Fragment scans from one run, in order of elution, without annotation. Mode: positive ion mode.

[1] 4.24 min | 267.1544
105.010 7
105.033 9
109.033 7
109.095 7
129.023 3
165.130 5
173.074 5
177.020 7
189.114 8
215.020 3
245.043 7
248.172 3
248.999 3
249.122 5
267.153 100

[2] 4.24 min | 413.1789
89.060 31
90.979 8
91.057 8
105.035 14
115.038 20
133.105 13
139.116 10
149.018 9
149.063 100
157.085 9
161.048 12
173.082 9
175.113 30
179.090 10
185.120 14
193.019 11
193.085 27
203.094 32
211.092 18
235.134 22
247.090 8
247.120 20
261.110 14
277.108 9
285.184 8
295.067 9
295.155 14
307.055 16
307.117 52
308.137 9
310.117 9
351.130 12
371.083 10
373.160 9
397.211 9
411.249 12

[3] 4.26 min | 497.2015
157.104 3
259.037 4
259.095 51
260.100 7
261.110 100
262.113 6
317.137 6
377.151 4
378.172 3
437.178 8
497.197 32

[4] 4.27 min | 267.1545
181.049 9
191.100 10
197.005 9
227.033 7
244.045 2
249.126 6
249.187 6
250.147 8
264.069 8
265.241 12
267.157 100

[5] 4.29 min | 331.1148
95.087 5
99.086 5
105.032 7
107.085 8
128.117 6
149.060 66
149.101 5
150.041 7
151.147 6
159.094 4
165.052 8
177.076 6
191.146 4
195.126 5
203.126 4
249.183 7
250.177 4
250.201 5
251.093 5
251.141 10
265.215 4
266.868 4
275.201 6
281.159 4
285.173 5
294.224 8
295.183 7
297.205 5
313.173 6
314.253 9
315.128 4
315.180 4
315.263 4
329.101 5
329.163 5
331.112 100

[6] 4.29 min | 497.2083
259.094 100
260.097 16
261.109 100
262.116 13

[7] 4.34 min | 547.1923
233.078 20
234.084 6
261.110 4
337.106 100
338.106 22
339.108 5
545.289 3

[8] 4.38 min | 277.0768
163.049 1
165.070 40
166.076 5
168.058 1
199.030 9
200.035 2
239.085 5
240.090 5
241.025 1
241.097 16
242.066 1
242.103 9
243.108 3
277.076 100

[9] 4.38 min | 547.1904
233.077 19
261.099 4
337.102 100
338.105 17
339.105 8

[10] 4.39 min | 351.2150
81.035 9
111.079 7
113.099 6
121.100 2
149.059 5
155.093 5
158.157 6
195.103 5
197.013 4
197.065 4
215.026 7
281.093 3
291.128 5
295.207 3
295.912 5
305.191 3
332.228 5
335.197 2
347.238 3
349.162 7
349.199 19
351.212 100

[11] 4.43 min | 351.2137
107.087 3
155.121 5
203.104 4
203.144 2
219.168 3
227.136 4
232.898 1
233.077 2
269.178 4
276.888 3
289.132 4
291.133 3
295.225 3
296.259 3
305.149 4
307.150 3
308.093 2
313.207 2
335.222 4
343.248 2
346.962 2
347.719 2
348.798 1
349.058 4
349.107 2
349.201 11
349.250 2
349.276 2
351.211 100

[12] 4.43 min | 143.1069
97.083 16
97.938 17
143.104 100

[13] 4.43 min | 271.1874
81.066 7
110.097 2
113.060 7
125.094 8
150.042 5
182.128 6
183.138 9
206.106 3
211.095 6
234.104 8
235.198 6
237.091 5
239.104 10
247.084 5
253.215 10
271.188 100

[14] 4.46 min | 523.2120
107.085 16
108.074 10
173.109 10
175.079 14
211.097 13
233.049 13
233.079 30
245.147 12
247.937 11
259.100 10
267.159 11
268.062 9
283.155 12
301.159 11
311.183 9
311.251 12
313.098 12
315.188 11
330.166 9
337.113 15
343.177 12
368.996 12
403.153 15
404.166 13
428.278 11
457.260 12
463.207 20
464.152 11
464.191 12
482.302 12
503.323 11
507.492 12
520.222 14
520.269 17
521.289 12
523.219 100

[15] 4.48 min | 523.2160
117.074 11
134.058 6
160.987 6
161.992 8
168.059 7
184.066 7
184.105 7
201.131 12
206.992 6
229.076 5
237.038 5
247.089 8
249.002 7
250.904 8
259.096 6
261.115 6
283.129 8
285.063 6
313.085 7
318.924 10
331.061 5
337.098 9
339.241 8
343.153 16
365.116 6
403.124 6
403.175 22
404.185 15
407.145 6
434.183 8
463.192 28
464.203 10
480.462 6
521.173 7
521.325 12
523.210 100

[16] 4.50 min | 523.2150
127.087 25
143.095 25
168.139 26
175.068 31
183.030 26
201.121 25
202.122 28
207.065 30
215.014 31
229.885 38
234.917 28
237.118 29
247.931 31
251.133 38
261.111 52
262.092 34
270.131 26
270.166 29
283.147 68
285.114 27
290.987 23
311.222 29
311.260 27
321.903 24
331.046 25
335.228 23
365.069 24
365.140 32
377.856 27
382.059 24
403.185 43
463.191 100
464.195 23
488.141 30
505.092 29
521.291 36

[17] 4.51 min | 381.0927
105.036 30
113.044 35
163.093 37
178.046 11
220.106 15
233.085 71
243.934 38
249.103 31
251.050 29
261.117 100
263.095 25
293.171 53
298.209 24
308.173 37
313.197 32
327.220 35
341.847 25
345.148 27
352.990 33
355.126 46
363.219 82
379.183 22

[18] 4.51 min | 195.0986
105.032 30
116.003 22
135.047 22
140.024 21
149.059 100
189.036 9
195.098 59

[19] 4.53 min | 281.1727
121.100 29
123.115 40
163.077 26
165.083 23
166.078 19
168.057 22
178.072 26
178.999 26
180.090 6
207.112 8
207.140 26
211.075 41
239.079 13
241.076 43
241.245 29
247.260 31
259.101 23
263.207 21
264.134 31
265.254 31
279.056 11
279.151 28
279.184 26
281.173 100

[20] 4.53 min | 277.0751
84.945 15
105.008 21
109.088 17
131.058 19
159.086 24
161.056 4
165.072 100
166.067 23
179.132 5
191.075 9
198.093 27
200.017 15
205.118 9
226.085 19
227.076 12
228.093 13
230.181 11
233.144 23
237.061 22
240.092 25
241.076 15
241.104 37
242.090 28
242.121 53
249.049 23
260.070 18
261.217 11
273.136 17
275.122 10
275.204 21

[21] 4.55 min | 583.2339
143.053 2
143.071 3
143.088 3
159.114 2
166.074 3
172.075 3
173.095 2
183.113 3
201.127 6
261.106 4
267.154 4
269.069 3
270.110 2
283.128 3
283.148 3
310.123 2
321.128 3
337.154 2
343.142 6
344.163 3
367.001 3
369.213 3
403.142 3
403.176 9
404.179 4
419.183 2
463.188 11
464.168 3
522.955 2
523.220 24
524.177 2
524.222 6
580.296 2
581.279 2
581.382 3
583.239 100

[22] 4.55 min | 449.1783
105.036 5
132.101 4
163.079 4
165.067 4
191.101 6
199.080 5
202.909 3
229.068 13
230.077 4
230.973 4
233.083 4
236.166 3
241.116 4
242.138 4
245.062 3
245.118 4
247.054 8
247.084 5
261.100 11
265.137 5
291.165 4
303.148 4
332.136 4
337.116 5
344.980 3
351.198 4
397.236 5
403.145 4
414.123 3
429.261 4
430.277 8
447.099 4
447.147 5
447.236 4
447.271 5
449.179 100

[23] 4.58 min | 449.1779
89.060 11
105.033 17
121.086 5
123.110 5
148.863 4
149.027 48
149.060 100
150.067 5
167.023 6
171.101 7
193.085 49
195.073 5
200.851 4
203.126 5
227.125 5
229.070 5
231.076 5
237.077 22
241.087 6
241.126 11
241.148 8
242.131 5
245.125 7
253.010 5
259.155 6
261.110 9
280.978 4
327.105 4
327.149 11
339.196 4
341.091 11
342.101 9
343.063 5
371.313 5
429.241 10
430.258 9

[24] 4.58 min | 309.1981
117.072 77
121.067 81
149.060 73
154.054 64
168.054 42
170.189 45
177.101 54
193.113 52
193.125 54
235.116 28
245.143 46
245.195 72
247.193 47
262.184 69
263.064 51
265.074 86
265.104 42
277.030 46
281.064 63
281.095 29
286.762 41
289.099 58
289.180 48
291.136 43
291.184 100
291.224 81
292.205 60
293.202 31
303.988 31
307.135 46
307.183 54

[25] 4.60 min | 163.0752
105.014 17
105.033 49
107.060 12
107.076 9
145.114 11
163.073 100

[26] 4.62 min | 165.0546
106.035 8
121.019 10
162.015 10
165.057 100

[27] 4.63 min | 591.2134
136.016 9
136.972 7
158.062 8
173.133 9
191.108 7
193.125 7
229.013 7
233.076 7
239.125 8
247.078 9
259.094 7
261.102 26
275.074 6
277.064 9
325.205 7
333.204 7
335.090 7
335.140 10
337.081 16
337.106 19
339.220 7
349.193 7
351.105 7
353.034 8
353.100 100
354.086 6
354.107 7
354.240 10
355.116 9
357.395 8
365.153 6
373.204 7
378.260 8
379.190 8
387.043 12
420.119 7

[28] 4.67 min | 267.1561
129.022 38
149.060 46
150.085 44
167.099 73
209.094 29
212.131 76
215.015 88
221.163 50
223.114 60
227.002 68
227.041 55
229.197 58
232.999 41
233.199 64
244.075 53
248.122 100
249.153 46
249.200 69
265.160 45

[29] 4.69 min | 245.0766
137.135 53
144.040 100
163.078 57
192.075 81

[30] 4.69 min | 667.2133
227.148 3
335.218 4
337.104 100
338.106 18
353.037 6
353.099 84
354.106 14
489.216 3
549.240 3
609.245 8

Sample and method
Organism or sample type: Homo sapiens
Acquired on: maXis
Run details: treatment: decomposition of donor body outdoors; method: reverse phase C18, positive ESI, maXis II; clinical group: deceased; material: skin swab; extract: 80% methanol
Data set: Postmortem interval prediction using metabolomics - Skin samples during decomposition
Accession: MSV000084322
